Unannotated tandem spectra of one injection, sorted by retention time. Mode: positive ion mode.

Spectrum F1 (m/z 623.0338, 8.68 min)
623.030 <0.95>
558.019 <0.49>
540.003 <1.00>
477.991 <0.64>
475.989 <0.26>
455.988 <0.29>
415.980 <0.14>
413.976 <0.24>
393.968 <0.35>
289.948 <0.16>
248.980 <0.13>
226.951 <0.18>
216.925 <0.14>
158.964 <0.15>

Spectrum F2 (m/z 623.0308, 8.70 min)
623.032 <0.80>
558.017 <0.33>
541.015 <0.12>
540.005 <1.00>
477.989 <0.38>
475.992 <0.28>
455.983 <0.25>
415.973 <0.17>
413.978 <0.24>
393.974 <0.25>
331.954 <0.13>
309.954 <0.12>
289.942 <0.13>
216.922 <0.15>

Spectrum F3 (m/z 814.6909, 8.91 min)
812.529 <0.05>
752.526 <0.05>
606.548 <0.05>
336.920 <0.06>
270.982 <0.05>
232.908 <0.07>
226.948 <0.21>
218.921 <0.11>
216.921 <0.19>
200.947 <0.15>
184.073 <1.00>
184.043 <0.07>
158.962 <0.06>
146.982 <0.08>

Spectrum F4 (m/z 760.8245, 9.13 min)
412.836 <0.08>
390.968 <0.07>
362.931 <0.06>
354.914 <0.06>
352.896 <0.20>
226.950 <1.00>
218.921 <0.16>
218.894 <0.12>
216.921 <0.65>
206.898 <0.07>
200.933 <0.13>
184.075 <0.65>
176.066 <0.08>
158.968 <0.20>

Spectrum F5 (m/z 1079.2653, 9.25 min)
1079.267 <0.91>
1077.266 <1.00>
1077.054 <0.07>
1076.965 <0.03>
226.945 <0.04>

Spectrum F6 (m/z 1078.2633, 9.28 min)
1078.262 <1.00>
430.078 <0.03>
429.092 <0.04>
420.878 <0.04>
374.077 <0.03>
373.080 <0.05>
358.063 <0.04>
357.066 <0.06>
355.073 <0.04>
355.047 <0.05>
352.901 <0.03>
299.064 <0.06>
226.950 <0.10>
216.924 <0.08>

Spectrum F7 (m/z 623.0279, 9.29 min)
623.034 <0.82>
558.013 <0.38>
541.028 <0.17>
539.997 <1.00>
539.930 <0.17>
477.988 <0.46>
475.985 <0.19>
457.974 <0.16>
455.972 <0.26>
393.969 <0.20>
226.952 <0.59>
218.918 <0.17>
216.922 <0.40>
158.964 <0.48>

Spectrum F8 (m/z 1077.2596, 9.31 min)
1077.265 <1.00>
530.852 <0.05>
480.817 <0.05>
430.912 <0.07>
404.895 <0.06>
394.883 <0.04>
359.023 <0.05>
355.073 <0.10>
342.871 <0.05>
299.061 <0.05>
226.949 <0.34>
218.921 <0.06>
216.920 <0.13>
200.947 <0.09>

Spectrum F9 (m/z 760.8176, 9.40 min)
560.488 <0.10>
420.875 <0.10>
362.921 <0.07>
352.886 <0.15>
310.922 <0.08>
258.813 <0.07>
227.957 <0.11>
226.952 <1.00>
226.902 <0.07>
218.922 <0.29>
216.921 <0.59>
206.895 <0.09>
184.073 <0.17>
158.961 <0.17>

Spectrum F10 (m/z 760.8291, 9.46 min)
422.885 <0.06>
420.891 <0.09>
352.886 <0.26>
286.917 <0.05>
284.899 <0.11>
243.939 <0.06>
226.951 <1.00>
218.917 <0.20>
216.922 <0.59>
200.953 <0.15>
184.072 <0.14>
176.053 <0.05>
162.053 <0.06>
158.965 <0.27>

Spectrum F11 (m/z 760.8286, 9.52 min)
430.917 <0.07>
422.888 <0.05>
420.884 <0.09>
362.923 <0.15>
352.895 <0.15>
294.943 <0.11>
284.894 <0.05>
226.952 <1.00>
218.916 <0.14>
216.924 <0.40>
200.956 <0.22>
184.068 <0.07>
158.965 <0.18>
101.072 <0.05>

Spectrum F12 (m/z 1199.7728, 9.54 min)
1199.777 <1.00>
1064.211 <0.04>
790.676 <0.04>
700.833 <0.04>
619.271 <0.05>
498.878 <0.04>
430.917 <0.04>
362.915 <0.06>
352.887 <0.05>
352.847 <0.07>
227.953 <0.05>
226.953 <0.30>
216.915 <0.05>
158.966 <0.15>

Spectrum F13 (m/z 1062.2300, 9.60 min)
1062.235 <1.00>
522.833 <0.08>
447.903 <0.14>
430.905 <0.10>
421.900 <0.09>
420.890 <0.10>
362.916 <0.15>
352.880 <0.16>
342.851 <0.08>
294.927 <0.09>
226.949 <0.85>
218.913 <0.08>
216.923 <0.11>
158.966 <0.11>

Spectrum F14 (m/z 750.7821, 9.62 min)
410.843 <0.07>
354.873 <0.06>
352.894 <0.17>
344.866 <0.06>
342.853 <0.12>
294.934 <0.06>
227.960 <0.06>
226.952 <1.00>
218.920 <0.27>
216.921 <0.91>
206.892 <0.15>
200.954 <0.05>
158.963 <0.15>
135.005 <0.05>

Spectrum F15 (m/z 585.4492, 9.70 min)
585.444 <1.00>
583.516 <0.05>
530.405 <0.05>
529.364 <0.06>
448.993 <0.07>
333.157 <0.05>
268.943 <0.07>
255.237 <0.05>
226.952 <0.07>
216.922 <0.13>
190.917 <0.15>
184.884 <0.07>
176.055 <0.06>
175.070 <0.05>

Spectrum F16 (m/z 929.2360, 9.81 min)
929.237 <1.00>
420.888 <0.09>
394.881 <0.13>
386.844 <0.09>
352.895 <0.09>
294.943 <0.11>
270.979 <0.12>
226.954 <0.39>
218.915 <0.08>
216.926 <0.13>
216.904 <0.09>
200.957 <0.17>
158.965 <0.28>
135.007 <0.11>

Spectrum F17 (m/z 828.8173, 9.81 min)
430.913 <0.13>
422.884 <0.14>
420.883 <0.24>
362.931 <0.20>
354.895 <0.06>
352.905 <0.29>
294.944 <0.07>
227.942 <0.07>
226.952 <1.00>
226.892 <0.07>
218.923 <0.13>
216.924 <0.71>
200.945 <0.06>
158.963 <0.11>

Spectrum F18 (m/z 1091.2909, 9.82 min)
1091.290 <1.00>
556.861 <0.13>
431.083 <0.08>
420.886 <0.21>
410.866 <0.10>
362.929 <0.10>
356.075 <0.13>
355.070 <0.11>
352.896 <0.11>
294.941 <0.16>
226.954 <0.69>
216.928 <0.18>
200.958 <0.09>
158.962 <0.08>

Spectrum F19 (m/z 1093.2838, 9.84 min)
1093.277 <1.00>
1091.284 <0.90>
559.490 <0.06>
546.827 <0.07>
488.873 <0.04>
420.895 <0.11>
410.867 <0.04>
362.911 <0.05>
354.896 <0.05>
352.902 <0.05>
270.975 <0.05>
226.954 <0.31>
216.918 <0.11>
158.960 <0.06>

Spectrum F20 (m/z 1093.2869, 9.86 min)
1093.290 <0.90>
1091.292 <1.00>
616.810 <0.06>
478.840 <0.08>
430.925 <0.05>
422.883 <0.05>
420.896 <0.04>
420.867 <0.04>
410.880 <0.05>
362.914 <0.06>
352.897 <0.05>
226.951 <0.32>
216.924 <0.11>
158.962 <0.11>

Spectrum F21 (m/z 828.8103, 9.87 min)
430.904 <0.08>
420.881 <0.23>
362.930 <0.11>
354.907 <0.07>
352.898 <0.34>
294.934 <0.15>
227.955 <0.07>
226.951 <1.00>
218.917 <0.14>
216.924 <0.58>
206.897 <0.06>
200.951 <0.10>
165.081 <0.06>
158.966 <0.19>

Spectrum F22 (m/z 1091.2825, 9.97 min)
1091.291 <1.00>
546.828 <0.14>
478.851 <0.10>
420.889 <0.08>
362.926 <0.23>
358.061 <0.09>
356.067 <0.10>
355.070 <0.14>
294.939 <0.09>
237.084 <0.16>
226.952 <0.96>
226.912 <0.08>
216.920 <0.15>
158.961 <0.18>

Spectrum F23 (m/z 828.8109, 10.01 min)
558.887 <0.05>
420.886 <0.24>
362.912 <0.11>
354.892 <0.08>
352.997 <0.06>
352.896 <0.16>
294.932 <0.14>
226.950 <1.00>
226.895 <0.09>
218.917 <0.16>
216.922 <0.75>
200.945 <0.07>
176.066 <0.07>
158.964 <0.17>

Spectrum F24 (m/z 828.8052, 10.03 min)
556.831 <0.06>
488.860 <0.06>
430.912 <0.11>
420.869 <0.11>
362.923 <0.15>
354.892 <0.11>
352.886 <0.17>
294.953 <0.07>
227.954 <0.12>
226.952 <1.00>
226.908 <0.09>
218.918 <0.16>
216.922 <0.51>
158.961 <0.20>

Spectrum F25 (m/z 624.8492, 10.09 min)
623.026 <0.15>
622.032 <1.00>
558.006 <0.05>
540.005 <0.22>
477.987 <0.08>
475.992 <0.07>
415.962 <0.07>
393.966 <0.06>
311.947 <0.05>
226.950 <0.72>
218.919 <0.17>
216.921 <0.49>
200.950 <0.08>
158.965 <0.41>

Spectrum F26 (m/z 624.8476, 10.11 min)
623.030 <0.31>
622.027 <1.00>
558.022 <0.05>
557.981 <0.05>
540.008 <0.17>
477.991 <0.12>
476.002 <0.06>
352.899 <0.11>
226.949 <0.65>
218.916 <0.11>
216.922 <0.41>
216.882 <0.05>
200.947 <0.07>
158.963 <0.33>

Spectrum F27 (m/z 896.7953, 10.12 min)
488.868 <0.11>
430.924 <0.12>
422.884 <0.07>
420.882 <0.28>
362.913 <0.12>
354.887 <0.14>
352.898 <0.28>
294.931 <0.17>
227.953 <0.06>
226.951 <1.00>
226.909 <0.12>
218.923 <0.08>
216.922 <0.34>
158.967 <0.07>

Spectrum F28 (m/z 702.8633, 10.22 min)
430.914 <0.04>
362.929 <0.10>
294.937 <0.07>
226.951 <1.00>
216.925 <0.04>
158.964 <0.31>

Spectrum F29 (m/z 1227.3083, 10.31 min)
1227.304 <1.00>
1225.303 <0.84>
750.803 <0.06>
668.540 <0.05>
591.497 <0.06>
540.890 <0.05>
498.906 <0.05>
372.081 <0.06>
371.102 <0.06>
362.929 <0.08>
360.028 <0.06>
355.068 <0.08>
226.953 <0.25>
158.961 <0.09>

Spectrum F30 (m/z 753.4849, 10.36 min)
619.516 <0.10>
618.508 <0.41>
617.514 <1.00>
617.378 <0.04>
352.879 <0.03>
342.934 <0.03>
302.205 <0.03>
270.982 <0.05>
226.949 <0.17>
218.923 <0.03>
216.921 <0.10>
208.880 <0.06>
200.957 <0.05>
158.968 <0.11>

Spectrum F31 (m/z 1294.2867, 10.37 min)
1228.310 <0.23>
1227.289 <0.24>
1226.294 <0.27>
1225.293 <0.33>
729.151 <0.19>
616.139 <0.20>
615.137 <0.31>
543.122 <0.32>
542.118 <0.58>
541.116 <1.00>
467.087 <0.28>
359.051 <0.22>
285.037 <0.23>
226.950 <0.24>

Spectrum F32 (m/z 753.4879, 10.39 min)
619.501 <0.11>
619.447 <0.05>
618.511 <0.50>
617.511 <1.00>
617.366 <0.08>
284.909 <0.04>
226.949 <0.11>
218.914 <0.06>
216.924 <0.04>
158.962 <0.05>

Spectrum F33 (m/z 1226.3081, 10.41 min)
1226.311 <1.00>
447.121 <0.04>
445.119 <0.06>
429.091 <0.08>
373.090 <0.08>
372.098 <0.08>
371.097 <0.09>
359.028 <0.05>
357.063 <0.09>
356.065 <0.09>
355.069 <0.12>
300.063 <0.05>
299.059 <0.08>
226.952 <0.05>

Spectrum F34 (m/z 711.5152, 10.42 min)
645.528 <0.12>
644.532 <0.53>
644.452 <0.08>
643.523 <1.00>
643.445 <0.17>
643.382 <0.08>
643.343 <0.03>
643.303 <0.03>
327.215 <0.06>
226.943 <0.04>
216.928 <0.04>
158.963 <0.04>
135.002 <0.04>

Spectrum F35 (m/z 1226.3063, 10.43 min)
1226.310 <1.00>
447.115 <0.05>
431.080 <0.05>
430.089 <0.06>
429.087 <0.07>
373.086 <0.07>
372.098 <0.06>
371.103 <0.14>
357.064 <0.08>
356.070 <0.07>
356.047 <0.06>
355.070 <0.16>
299.059 <0.10>
226.950 <0.05>

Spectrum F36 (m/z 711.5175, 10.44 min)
645.542 <0.10>
644.535 <0.34>
644.501 <0.25>
643.527 <1.00>
643.341 <0.03>
438.942 <0.04>
373.227 <0.03>
327.233 <0.05>
243.946 <0.05>
226.950 <0.15>
216.929 <0.04>
158.962 <0.05>

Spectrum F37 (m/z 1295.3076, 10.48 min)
1228.287 <0.26>
1227.339 <0.25>
1227.286 <0.31>
1226.302 <0.33>
1225.309 <0.25>
729.164 <0.23>
729.130 <0.21>
615.128 <0.29>
543.107 <0.38>
542.120 <0.64>
541.121 <1.00>
467.101 <0.34>
285.033 <0.22>
226.954 <0.25>

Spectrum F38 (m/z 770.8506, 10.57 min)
430.909 <0.07>
362.924 <0.14>
294.940 <0.08>
228.952 <0.03>
227.952 <0.04>
226.951 <1.00>
158.964 <0.20>

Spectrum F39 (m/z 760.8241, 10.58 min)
422.874 <0.06>
420.880 <0.12>
362.931 <0.07>
354.874 <0.05>
352.898 <0.16>
299.069 <0.05>
294.942 <0.07>
226.951 <1.00>
218.918 <0.20>
216.924 <0.54>
200.950 <0.18>
176.057 <0.07>
158.964 <0.24>
135.009 <0.07>

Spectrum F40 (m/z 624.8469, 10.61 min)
623.035 <0.18>
622.031 <1.00>
540.005 <0.20>
455.960 <0.06>
393.975 <0.08>
351.962 <0.06>
333.936 <0.06>
227.952 <0.06>
226.950 <0.43>
218.917 <0.15>
216.921 <0.38>
200.959 <0.06>
158.965 <0.30>
135.005 <0.06>

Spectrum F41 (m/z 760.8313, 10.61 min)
422.842 <0.06>
420.877 <0.04>
362.929 <0.08>
354.897 <0.05>
352.892 <0.15>
294.940 <0.13>
284.880 <0.05>
226.951 <1.00>
218.922 <0.09>
217.921 <0.04>
216.925 <0.62>
200.955 <0.07>
158.960 <0.15>
135.001 <0.04>

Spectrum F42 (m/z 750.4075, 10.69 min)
750.405 <0.06>
712.385 <0.16>
711.381 <0.59>
710.382 <0.48>
709.378 <1.00>
226.949 <0.10>
216.921 <0.06>

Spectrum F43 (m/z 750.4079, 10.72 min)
712.384 <0.14>
712.297 <0.03>
711.378 <0.50>
711.274 <0.04>
710.385 <0.40>
709.381 <1.00>
709.211 <0.04>
693.349 <0.03>
226.952 <0.05>

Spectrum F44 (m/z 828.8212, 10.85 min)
430.918 <0.07>
422.888 <0.08>
420.873 <0.17>
362.931 <0.17>
354.901 <0.07>
354.855 <0.06>
352.893 <0.17>
352.842 <0.06>
294.944 <0.06>
226.951 <1.00>
226.902 <0.07>
218.920 <0.06>
216.924 <0.35>
158.967 <0.07>

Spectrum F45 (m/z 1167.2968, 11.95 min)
1167.303 <0.72>
1165.308 <1.00>
1165.109 <0.08>
634.880 <0.09>
624.823 <0.12>
498.878 <0.08>
488.861 <0.08>
485.132 <0.10>
430.902 <0.08>
362.921 <0.11>
356.068 <0.09>
355.073 <0.10>
239.098 <0.08>
226.952 <0.35>

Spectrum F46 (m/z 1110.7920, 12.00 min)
770.826 <0.19>
702.847 <0.14>
634.882 <0.18>
633.924 <0.06>
566.896 <0.18>
566.868 <0.19>
499.902 <0.07>
498.901 <0.27>
430.908 <0.93>
362.920 <0.72>
294.937 <0.20>
270.974 <0.07>
226.951 <1.00>
158.956 <0.10>

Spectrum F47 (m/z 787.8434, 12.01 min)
447.883 <0.12>
362.946 <0.08>
362.914 <0.09>
312.039 <0.29>
312.007 <0.10>
310.997 <0.09>
270.975 <0.10>
243.940 <0.28>
242.934 <0.13>
226.951 <1.00>
200.949 <0.09>
176.068 <0.13>
176.047 <0.10>
158.964 <0.09>

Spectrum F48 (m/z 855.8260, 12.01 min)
447.908 <0.10>
430.892 <0.06>
362.926 <0.17>
312.029 <0.10>
311.918 <0.08>
294.940 <0.07>
270.979 <0.07>
243.941 <0.07>
226.952 <1.00>
226.906 <0.09>
200.951 <0.06>
176.053 <0.07>
158.965 <0.12>
135.008 <0.06>

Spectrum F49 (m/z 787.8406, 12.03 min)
379.927 <0.08>
362.921 <0.09>
333.141 <0.06>
312.047 <0.11>
311.933 <0.08>
310.999 <0.06>
294.938 <0.10>
270.971 <0.09>
243.935 <0.33>
226.952 <1.00>
216.922 <0.08>
200.948 <0.08>
176.066 <0.12>
158.963 <0.17>

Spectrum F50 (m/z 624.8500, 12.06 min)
623.022 <0.17>
622.024 <1.00>
621.902 <0.05>
558.042 <0.08>
540.006 <0.17>
477.986 <0.10>
353.951 <0.05>
280.996 <0.05>
226.951 <0.36>
218.920 <0.10>
216.922 <0.23>
200.956 <0.11>
175.030 <0.05>
158.964 <0.16>

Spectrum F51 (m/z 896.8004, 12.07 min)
488.860 <0.10>
430.916 <0.21>
420.887 <0.12>
362.918 <0.14>
354.903 <0.16>
352.888 <0.23>
294.941 <0.24>
270.941 <0.08>
226.951 <1.00>
226.892 <0.09>
218.911 <0.11>
216.923 <0.36>
200.956 <0.09>
158.963 <0.17>

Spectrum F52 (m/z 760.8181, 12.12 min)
420.880 <0.09>
362.936 <0.06>
354.883 <0.06>
352.884 <0.11>
294.945 <0.08>
284.913 <0.06>
227.954 <0.08>
226.953 <1.00>
218.923 <0.14>
216.923 <0.37>
200.951 <0.15>
184.059 <0.05>
158.966 <0.28>
158.940 <0.11>

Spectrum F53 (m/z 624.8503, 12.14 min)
623.041 <0.21>
622.031 <1.00>
621.900 <0.05>
558.020 <0.05>
540.008 <0.20>
539.950 <0.05>
477.996 <0.07>
456.002 <0.05>
289.952 <0.07>
226.950 <0.38>
218.918 <0.08>
216.921 <0.26>
200.951 <0.09>
158.966 <0.16>

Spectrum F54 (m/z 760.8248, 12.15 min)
420.865 <0.08>
362.926 <0.10>
352.896 <0.13>
336.926 <0.06>
294.946 <0.10>
226.954 <1.00>
218.920 <0.13>
216.923 <0.49>
216.885 <0.05>
200.954 <0.08>
185.074 <0.06>
184.074 <0.21>
184.009 <0.04>
158.964 <0.17>

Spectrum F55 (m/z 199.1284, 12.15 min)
185.115 <0.05>
182.119 <0.23>
181.114 <1.00>
173.032 <0.06>
169.080 <0.19>
169.048 <0.05>
155.027 <0.06>
154.055 <0.10>
153.088 <0.04>
153.045 <0.07>
148.978 <0.07>
143.060 <0.04>
123.036 <0.07>
109.037 <0.06>

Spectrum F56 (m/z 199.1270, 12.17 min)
182.118 <0.13>
181.117 <1.00>
181.070 <0.08>
177.955 <0.05>
171.079 <0.05>
170.081 <0.08>
169.082 <0.29>
169.048 <0.12>
153.083 <0.08>
150.976 <0.13>
148.976 <0.31>
141.050 <0.09>
139.109 <0.05>
123.039 <0.05>

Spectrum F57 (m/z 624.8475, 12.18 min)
623.030 <0.26>
622.028 <1.00>
540.001 <0.12>
539.956 <0.07>
477.991 <0.11>
455.989 <0.07>
415.948 <0.06>
411.983 <0.06>
393.967 <0.06>
226.949 <0.26>
218.925 <0.09>
216.923 <0.25>
200.952 <0.06>
158.962 <0.13>

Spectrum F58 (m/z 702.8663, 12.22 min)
430.915 <0.05>
362.927 <0.12>
294.941 <0.04>
227.955 <0.03>
226.951 <1.00>
158.964 <0.24>

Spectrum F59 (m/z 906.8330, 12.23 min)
566.889 <0.05>
498.906 <0.09>
431.916 <0.03>
430.914 <0.31>
362.926 <0.45>
294.936 <0.09>
227.956 <0.03>
226.952 <1.00>
158.964 <0.10>

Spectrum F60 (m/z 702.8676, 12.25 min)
430.914 <0.05>
362.924 <0.11>
294.938 <0.05>
227.953 <0.03>
226.951 <1.00>
158.965 <0.24>

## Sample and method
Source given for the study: animalia
Instrument: maXis
Preparation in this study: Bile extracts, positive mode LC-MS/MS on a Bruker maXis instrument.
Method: positive mode LC-MS/MS, maXis
Material: bile
Dataset: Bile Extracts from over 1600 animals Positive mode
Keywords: Bile Acids, Animals, Bile Salts
MassIVE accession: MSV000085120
